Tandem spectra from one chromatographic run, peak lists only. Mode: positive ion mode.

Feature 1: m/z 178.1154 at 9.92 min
{91.0571, 0.33}
{92.0499, 0.26}
{109.0770, 0.44}
{110.0695, 0.34}
{119.0508, 1.00}
{121.0437, 0.34}
{122.0600, 0.45}
{136.1163, 0.26}
{137.0923, 0.79}
{138.1008, 0.37}

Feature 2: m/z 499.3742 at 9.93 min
{124.0874, 0.03}
{133.0240, 0.30}
{133.1020, 0.04}
{145.0858, 0.03}
{174.0253, 0.04}
{175.1507, 0.05}
{190.0113, 0.04}
{218.9190, 0.03}
{225.9693, 0.03}
{226.9494, 0.04}
{246.2301, 0.05}
{411.3187, 0.04}
{420.2424, 0.04}
{457.3055, 0.04}
{457.3399, 0.04}
{486.4390, 0.03}
{496.3395, 0.04}
{496.5679, 0.20}
{496.8263, 0.05}
{497.2235, 0.05}
{497.8244, 0.03}
{499.3733, 1.00}

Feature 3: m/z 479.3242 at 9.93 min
{98.9807, 0.03}
{124.9319, 0.07}
{140.0644, 0.03}
{181.0855, 0.03}
{188.1036, 0.04}
{190.9035, 0.04}
{194.0977, 0.03}
{206.9727, 0.05}
{260.9932, 0.04}
{265.0028, 0.03}
{283.0253, 0.03}
{285.1274, 0.03}
{311.1276, 0.05}
{311.1833, 0.03}
{313.1441, 0.04}
{323.9681, 0.03}
{329.9234, 0.03}
{422.8528, 0.03}
{472.0028, 0.05}
{477.2661, 0.04}
{477.3394, 0.03}
{479.3243, 1.00}

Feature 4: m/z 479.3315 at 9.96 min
{90.9764, 0.03}
{98.9838, 0.04}
{101.0685, 0.03}
{124.9335, 0.04}
{133.0876, 0.03}
{147.9965, 0.03}
{170.0393, 0.03}
{223.9314, 0.03}
{226.9500, 0.04}
{266.9802, 0.03}
{273.1344, 0.03}
{311.1377, 0.08}
{312.2449, 0.04}
{334.1242, 0.03}
{349.1888, 0.03}
{362.2637, 0.04}
{419.2327, 0.03}
{419.5061, 0.03}
{431.3380, 0.03}
{450.0581, 0.03}
{464.7845, 0.03}
{479.3254, 1.00}

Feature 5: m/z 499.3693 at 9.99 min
{81.0723, 0.06}
{90.1016, 0.05}
{90.9786, 0.06}
{104.9939, 0.11}
{182.8937, 0.07}
{190.0269, 0.05}
{226.9451, 0.14}
{315.1768, 0.05}
{318.1089, 0.06}
{399.2408, 0.05}
{439.3461, 0.05}
{457.2710, 0.09}
{457.3484, 0.10}
{460.2042, 0.06}
{496.3170, 0.07}
{496.4122, 0.05}
{496.5697, 0.32}
{497.1883, 0.05}
{497.2678, 0.07}
{497.3781, 0.06}
{497.5681, 0.12}
{499.3705, 1.00}

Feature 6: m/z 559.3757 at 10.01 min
{80.9483, 0.08}
{87.0447, 0.24}
{92.9784, 0.07}
{101.0698, 0.08}
{155.0165, 0.07}
{158.9656, 0.07}
{177.1205, 0.07}
{183.0885, 0.12}
{184.8870, 0.09}
{185.8815, 0.08}
{190.0175, 0.08}
{195.0069, 0.07}
{196.0998, 0.09}
{233.1785, 0.07}
{235.0255, 0.08}
{299.1265, 0.09}
{499.3989, 0.12}
{515.3193, 0.15}
{556.5329, 0.08}
{556.8863, 0.09}
{557.3961, 0.12}
{559.3777, 1.00}

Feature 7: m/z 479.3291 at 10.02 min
{124.9371, 0.04}
{125.0741, 0.03}
{133.1052, 0.03}
{140.0653, 0.03}
{140.8948, 0.03}
{148.0068, 0.03}
{175.0018, 0.04}
{189.0401, 0.04}
{209.0389, 0.02}
{226.2106, 0.03}
{258.9736, 0.03}
{283.1677, 0.03}
{311.1391, 0.10}
{341.1220, 0.03}
{343.0599, 0.03}
{343.2300, 0.04}
{381.2666, 0.04}
{408.9975, 0.03}
{435.3634, 0.02}
{477.3186, 0.03}
{477.3817, 0.03}
{479.3238, 1.00}

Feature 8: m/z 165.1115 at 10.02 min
{81.0477, 0.11}
{83.0632, 0.07}
{84.0436, 0.10}
{124.0864, 0.58}
{124.1157, 0.06}
{125.0769, 0.05}
{138.0927, 0.09}
{147.0941, 0.13}
{148.0873, 0.19}
{165.1129, 1.00}

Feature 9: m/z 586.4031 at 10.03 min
{80.9495, 0.16}
{90.9802, 0.18}
{133.0932, 0.20}
{157.1184, 0.16}
{175.1311, 0.16}
{176.1400, 0.15}
{177.1447, 0.19}
{216.9207, 0.30}
{231.9886, 0.13}
{283.2607, 0.13}
{335.0274, 0.15}
{359.0364, 0.22}
{408.8544, 0.13}
{472.8876, 0.13}
{497.3549, 0.13}
{583.2740, 0.14}
{583.3148, 0.21}
{583.3843, 0.23}
{583.4920, 0.22}
{583.8741, 0.13}
{584.4579, 0.18}
{586.4026, 1.00}

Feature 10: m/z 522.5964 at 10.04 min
{109.0996, 0.06}
{157.1220, 0.06}
{175.1449, 0.08}
{177.1626, 0.08}
{216.9237, 0.13}
{218.9168, 0.05}
{283.2781, 0.06}
{287.1682, 0.08}
{301.0070, 0.06}
{311.1371, 0.05}
{312.1385, 0.05}
{345.2364, 0.06}
{357.1435, 0.06}
{366.1530, 0.06}
{465.2381, 0.06}
{479.3209, 0.25}
{479.8378, 0.10}
{480.3232, 0.08}
{505.1714, 0.07}
{520.4083, 0.06}
{520.5767, 0.10}
{522.5941, 1.00}

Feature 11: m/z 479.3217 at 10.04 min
{98.9846, 0.06}
{107.9632, 0.03}
{124.9400, 0.06}
{133.9812, 0.04}
{147.0105, 0.03}
{153.1356, 0.03}
{168.0389, 0.03}
{190.0075, 0.05}
{193.0318, 0.03}
{198.0239, 0.07}
{212.9466, 0.05}
{254.9714, 0.04}
{272.9197, 0.03}
{311.1323, 0.07}
{311.2852, 0.04}
{315.0609, 0.03}
{319.0078, 0.03}
{367.9857, 0.03}
{451.1623, 0.04}
{477.2394, 0.03}
{477.4733, 0.03}
{479.3237, 1.00}

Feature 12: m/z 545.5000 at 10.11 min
{80.9494, 0.17}
{81.0334, 0.14}
{101.0748, 0.11}
{214.2236, 0.12}
{260.1395, 0.12}
{311.9519, 0.09}
{339.1482, 0.11}
{342.9143, 0.11}
{369.4487, 0.12}
{402.9904, 0.11}
{475.1200, 0.10}
{479.3188, 1.00}
{480.3343, 0.22}
{497.3313, 0.11}
{498.0107, 0.11}
{498.3517, 0.09}
{505.0341, 0.09}
{524.3372, 0.11}
{531.2831, 0.09}
{542.4667, 0.11}
{543.3829, 0.31}
{545.4990, 0.43}

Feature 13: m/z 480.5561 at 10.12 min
{80.9516, 0.52}
{90.9790, 0.38}
{124.9369, 1.00}
{158.9657, 0.51}
{170.0281, 0.35}
{177.0432, 0.49}
{190.1894, 0.32}
{197.9280, 0.41}
{283.2917, 0.41}
{285.1871, 0.35}
{298.9859, 0.54}
{301.1416, 0.35}
{311.1382, 0.86}
{311.1690, 0.32}
{312.0941, 0.51}
{325.0866, 0.57}
{329.1323, 0.46}
{342.9913, 0.44}
{346.0680, 0.43}
{354.9726, 0.56}
{437.2341, 0.40}
{441.0353, 0.41}

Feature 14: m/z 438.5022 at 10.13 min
{80.9504, 0.06}
{82.9486, 0.04}
{86.1049, 0.05}
{90.9747, 0.03}
{98.9839, 0.20}
{177.1597, 0.04}
{191.0179, 0.03}
{198.0489, 0.03}
{200.9493, 0.03}
{203.1228, 0.05}
{227.1858, 0.04}
{242.2914, 0.03}
{272.0891, 0.05}
{279.9850, 0.05}
{293.1289, 0.05}
{301.0083, 0.04}
{304.1241, 0.03}
{326.8309, 0.05}
{369.7533, 0.04}
{369.8941, 0.04}
{395.2676, 0.04}
{438.5033, 1.00}

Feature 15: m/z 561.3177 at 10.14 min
{114.9223, 0.05}
{126.0613, 0.05}
{193.0405, 0.04}
{282.2362, 0.04}
{282.2765, 0.07}
{299.3089, 0.06}
{328.9745, 0.06}
{343.2091, 0.07}
{348.9669, 0.05}
{361.1485, 0.05}
{398.1255, 0.05}
{399.2339, 0.09}
{476.2201, 0.05}
{483.2083, 0.05}
{513.3801, 0.11}
{515.3262, 0.06}
{516.3196, 0.09}
{544.5285, 0.05}
{557.6483, 0.07}
{558.5038, 0.05}
{559.3807, 1.00}
{559.5217, 0.47}

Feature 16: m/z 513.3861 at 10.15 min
{147.0418, 0.36}
{158.9702, 0.10}
{161.0498, 0.12}
{168.0383, 0.10}
{177.0840, 0.10}
{226.9471, 0.16}
{265.9360, 0.09}
{274.2751, 0.11}
{276.0268, 0.12}
{280.9970, 0.15}
{347.0651, 0.12}
{381.0526, 0.10}
{411.3238, 0.10}
{452.9798, 0.10}
{469.3072, 0.12}
{510.2117, 0.11}
{510.4051, 0.27}
{510.4546, 0.13}
{510.5800, 0.15}
{511.4242, 0.14}
{511.8273, 0.12}
{513.3829, 1.00}

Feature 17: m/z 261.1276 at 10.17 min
{90.9824, 0.14}
{107.9688, 0.07}
{192.9463, 0.05}
{213.2424, 0.05}
{259.1183, 0.05}
{261.1293, 1.00}

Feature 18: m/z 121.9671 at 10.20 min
{94.0645, 0.03}
{108.9446, 0.03}
{121.9658, 1.00}

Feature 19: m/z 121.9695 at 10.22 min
{96.0843, 0.05}
{118.9424, 0.04}
{121.9655, 1.00}

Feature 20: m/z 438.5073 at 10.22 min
{87.0450, 0.03}
{98.9848, 0.32}
{99.0823, 0.03}
{100.9820, 0.03}
{123.0362, 0.03}
{184.0644, 0.03}
{190.0194, 0.07}
{203.1288, 0.03}
{204.9833, 0.04}
{214.2490, 0.04}
{257.1371, 0.04}
{258.0100, 0.03}
{287.1986, 0.03}
{306.1050, 0.04}
{317.2054, 0.03}
{322.1696, 0.04}
{373.2376, 0.04}
{378.9869, 0.03}
{398.9973, 0.03}
{423.2525, 0.03}
{436.2946, 0.05}
{438.5023, 1.00}

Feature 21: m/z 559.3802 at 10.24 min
{87.0468, 0.08}
{115.1110, 0.07}
{125.0806, 0.08}
{190.0182, 0.06}
{203.1270, 0.07}
{226.9505, 0.12}
{255.1252, 0.06}
{268.2986, 0.07}
{315.0069, 0.07}
{388.1156, 0.06}
{420.9590, 0.13}
{479.3196, 0.08}
{511.0078, 0.08}
{515.3240, 0.32}
{517.7979, 0.08}
{519.2617, 0.12}
{536.3767, 0.09}
{540.3385, 0.07}
{556.3841, 0.13}
{557.4150, 0.11}
{557.5443, 0.07}
{559.3826, 1.00}

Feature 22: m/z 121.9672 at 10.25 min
{103.9542, 0.05}
{108.9496, 0.03}
{121.9662, 1.00}

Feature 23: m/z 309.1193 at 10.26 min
{90.9824, 0.86}
{97.0638, 0.55}
{105.0776, 0.52}
{158.8292, 0.39}
{162.0983, 0.50}
{220.1187, 0.48}
{240.9613, 0.84}
{251.1045, 0.68}
{256.0687, 0.68}
{265.9848, 0.43}
{268.0561, 0.48}
{268.2953, 1.00}
{307.1898, 0.52}

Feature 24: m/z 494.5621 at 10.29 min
{87.0454, 0.01}
{90.9775, 0.01}
{98.9849, 0.02}
{100.9918, 0.01}
{107.9689, 0.01}
{133.0782, 0.01}
{140.9702, 0.01}
{158.9656, 0.01}
{226.9608, 0.01}
{360.9989, 0.01}
{361.9830, 0.01}
{380.8136, 0.01}
{426.9684, 0.01}
{428.3184, 0.01}
{434.1506, 0.01}
{450.0226, 0.01}
{457.3539, 0.01}
{491.4193, 0.01}
{492.4618, 0.01}
{492.5460, 0.03}
{493.0237, 0.01}
{494.5653, 1.00}

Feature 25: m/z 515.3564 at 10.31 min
{84.0479, 0.05}
{156.9848, 0.06}
{186.0639, 0.05}
{207.9693, 0.05}
{266.2848, 0.09}
{275.2814, 0.06}
{312.1714, 0.05}
{317.1176, 0.04}
{378.9875, 0.04}
{379.9103, 0.07}
{390.1433, 0.04}
{447.0119, 0.04}
{500.3321, 0.05}
{512.2203, 0.04}
{512.4891, 0.03}
{513.3817, 0.14}
{513.4931, 0.04}
{515.3541, 1.00}

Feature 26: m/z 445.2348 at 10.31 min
{107.9622, 0.20}
{140.0681, 0.26}
{140.9754, 0.25}
{174.9357, 0.22}
{216.9294, 0.21}
{257.9120, 0.21}
{282.9667, 0.15}
{299.1201, 0.14}
{311.2907, 0.18}
{353.9290, 0.17}
{358.9871, 0.19}
{361.0023, 0.18}
{371.2249, 0.17}
{374.9823, 0.23}
{387.2254, 0.15}
{394.0587, 0.26}
{399.2391, 0.30}
{402.9997, 0.18}
{442.9678, 0.19}
{443.2108, 0.20}
{443.2993, 1.00}
{443.3325, 0.83}

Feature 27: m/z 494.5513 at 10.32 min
{90.9786, 0.80}
{133.0891, 0.34}
{135.1159, 0.33}
{141.1617, 0.41}
{156.0208, 0.43}
{158.9644, 0.73}
{182.0546, 0.29}
{189.0079, 0.35}
{190.0181, 0.71}
{226.9572, 0.30}
{233.1065, 0.34}
{263.0920, 0.55}
{270.3174, 0.49}
{276.0295, 0.34}
{298.0681, 0.35}
{347.1675, 0.31}
{400.3236, 0.30}
{431.2613, 0.34}
{437.3110, 0.41}
{457.3342, 0.34}
{477.8440, 0.35}
{492.5435, 1.00}

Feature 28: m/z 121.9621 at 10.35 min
{80.9376, 0.02}
{121.9660, 1.00}

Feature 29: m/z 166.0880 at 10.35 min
{83.0569, 0.07}
{107.0568, 0.09}
{124.0873, 1.00}
{125.0732, 0.19}
{148.0838, 0.11}

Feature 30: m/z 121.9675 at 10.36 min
{80.0626, 0.04}
{80.9422, 0.04}
{95.0567, 0.02}
{107.0750, 0.02}
{121.9662, 1.00}

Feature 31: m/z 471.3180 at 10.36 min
{90.9777, 0.63}
{133.0839, 0.37}
{135.1053, 0.37}
{147.0107, 0.91}
{147.1124, 0.39}
{149.9602, 0.59}
{203.1744, 0.63}
{216.9223, 0.50}
{237.0508, 0.41}
{304.9714, 0.41}
{395.1535, 0.61}
{404.9618, 0.54}
{414.9862, 0.41}
{433.1374, 0.46}
{466.5394, 0.50}
{468.4655, 0.41}
{468.5413, 1.00}
{468.9883, 0.44}
{469.2684, 0.46}
{469.3117, 0.41}
{469.3762, 0.41}
{469.4270, 0.44}

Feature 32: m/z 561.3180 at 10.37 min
{158.9653, 0.08}
{175.1322, 0.06}
{183.0662, 0.07}
{185.8943, 0.07}
{226.9551, 0.05}
{229.0013, 0.08}
{254.2564, 0.08}
{285.1370, 0.06}
{310.3098, 0.11}
{326.8695, 0.06}
{354.8957, 0.06}
{399.2596, 0.08}
{468.8754, 0.06}
{473.2730, 0.06}
{491.2569, 0.07}
{515.3188, 0.22}
{516.2932, 0.08}
{518.9801, 0.06}
{558.8962, 0.09}
{559.2958, 0.09}
{559.3804, 1.00}
{559.5192, 0.34}

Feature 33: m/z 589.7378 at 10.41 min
{87.0437, 0.07}
{221.9908, 0.08}
{301.0012, 0.05}
{323.0462, 0.06}
{361.1507, 0.06}
{394.3114, 0.07}
{415.2061, 0.06}
{453.1311, 0.05}
{453.1859, 0.05}
{480.3337, 0.09}
{525.2866, 0.07}
{527.4842, 0.07}
{529.8546, 0.09}
{547.0190, 0.05}
{559.0230, 0.06}
{569.0268, 0.05}
{587.3047, 0.05}
{587.4141, 0.23}
{587.5541, 1.00}
{587.6424, 0.08}
{587.7516, 0.07}
{589.7438, 0.33}

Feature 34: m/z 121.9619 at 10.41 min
{86.9154, 0.02}
{121.9655, 1.00}

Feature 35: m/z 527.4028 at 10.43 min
{95.0881, 0.04}
{107.0829, 0.05}
{122.0714, 0.04}
{160.9941, 0.04}
{161.0545, 0.07}
{161.1246, 0.04}
{226.9508, 0.12}
{227.1991, 0.04}
{238.9496, 0.05}
{269.2429, 0.05}
{291.0341, 0.04}
{370.9777, 0.04}
{412.2726, 0.04}
{432.9690, 0.08}
{508.3528, 0.04}
{524.6108, 0.04}
{525.2374, 0.04}
{525.2796, 0.20}
{525.3611, 0.07}
{525.4141, 0.04}
{525.8510, 0.04}
{527.4030, 1.00}

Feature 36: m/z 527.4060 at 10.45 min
{133.0867, 0.06}
{161.0556, 0.28}
{162.0532, 0.06}
{190.0138, 0.05}
{191.0238, 0.06}
{226.9530, 0.26}
{227.2055, 0.07}
{228.1928, 0.05}
{230.9853, 0.09}
{291.2689, 0.09}
{304.2656, 0.05}
{316.1858, 0.05}
{366.2091, 0.05}
{405.2127, 0.05}
{411.3180, 0.08}
{441.0108, 0.06}
{488.0786, 0.05}
{524.3005, 0.07}
{524.5987, 0.18}
{525.2902, 0.11}
{525.3362, 0.06}
{527.4032, 1.00}

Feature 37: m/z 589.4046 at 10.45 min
{90.9782, 0.09}
{133.0253, 0.09}
{161.0575, 0.07}
{180.0833, 0.07}
{214.1508, 0.07}
{234.9530, 0.09}
{243.1808, 0.09}
{283.2797, 0.07}
{316.9684, 0.07}
{320.8942, 0.08}
{331.9739, 0.07}
{377.9892, 0.07}
{423.1267, 0.08}
{487.3374, 0.08}
{502.6733, 0.12}
{528.4255, 0.08}
{529.2997, 0.12}
{546.0892, 0.14}
{587.3035, 0.18}
{587.4023, 0.13}
{587.5526, 0.74}
{589.4113, 1.00}

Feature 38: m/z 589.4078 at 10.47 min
{102.1004, 0.09}
{138.0666, 0.08}
{184.8878, 0.08}
{243.1756, 0.11}
{247.1719, 0.11}
{265.8837, 0.07}
{382.9879, 0.07}
{389.9237, 0.12}
{436.9920, 0.07}
{455.2018, 0.07}
{476.9833, 0.08}
{477.2042, 0.11}
{519.2845, 0.07}
{522.9520, 0.08}
{531.3104, 0.08}
{550.9816, 0.14}
{561.3210, 0.10}
{574.7039, 0.09}
{587.0450, 0.08}
{587.4183, 0.23}
{587.5502, 0.92}
{589.4067, 1.00}

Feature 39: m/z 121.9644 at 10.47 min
{121.9663, 1.00}
{122.0705, 0.02}
{122.0951, 0.20}
{122.2507, 0.02}

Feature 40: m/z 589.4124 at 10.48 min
{87.9774, 0.05}
{100.0473, 0.05}
{135.1024, 0.04}
{178.1259, 0.04}
{185.1396, 0.06}
{186.1288, 0.04}
{191.0198, 0.06}
{218.9242, 0.04}
{226.9579, 0.08}
{248.9763, 0.05}
{254.9912, 0.06}
{298.9683, 0.05}
{310.3145, 0.04}
{314.0018, 0.06}
{332.2061, 0.05}
{363.0093, 0.07}
{471.9605, 0.05}
{520.9426, 0.04}
{569.8242, 0.04}
{587.4015, 0.12}
{587.5577, 0.39}
{589.4067, 1.00}

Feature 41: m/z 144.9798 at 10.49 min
{121.9661, 1.00}
{131.9616, 0.12}
{144.9819, 0.25}

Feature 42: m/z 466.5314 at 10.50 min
{162.9959, 0.04}
{207.0202, 0.03}
{210.0167, 0.01}
{233.0206, 0.02}
{240.1419, 0.02}
{242.2792, 0.01}
{283.2127, 0.02}
{298.9685, 0.02}
{326.1933, 0.02}
{347.2185, 0.03}
{380.1147, 0.01}
{405.2914, 0.02}
{406.3311, 0.02}
{425.0117, 0.01}
{451.3633, 0.01}
{464.1519, 0.02}
{466.5345, 1.00}

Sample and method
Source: Homo sapiens
Acquired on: maXis impact HD
Material: stool (fecal swab)
Extract: 90% ethanol-water
Method: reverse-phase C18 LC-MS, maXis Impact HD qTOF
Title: American Gut Phase 1 - Metabolomics
Accession: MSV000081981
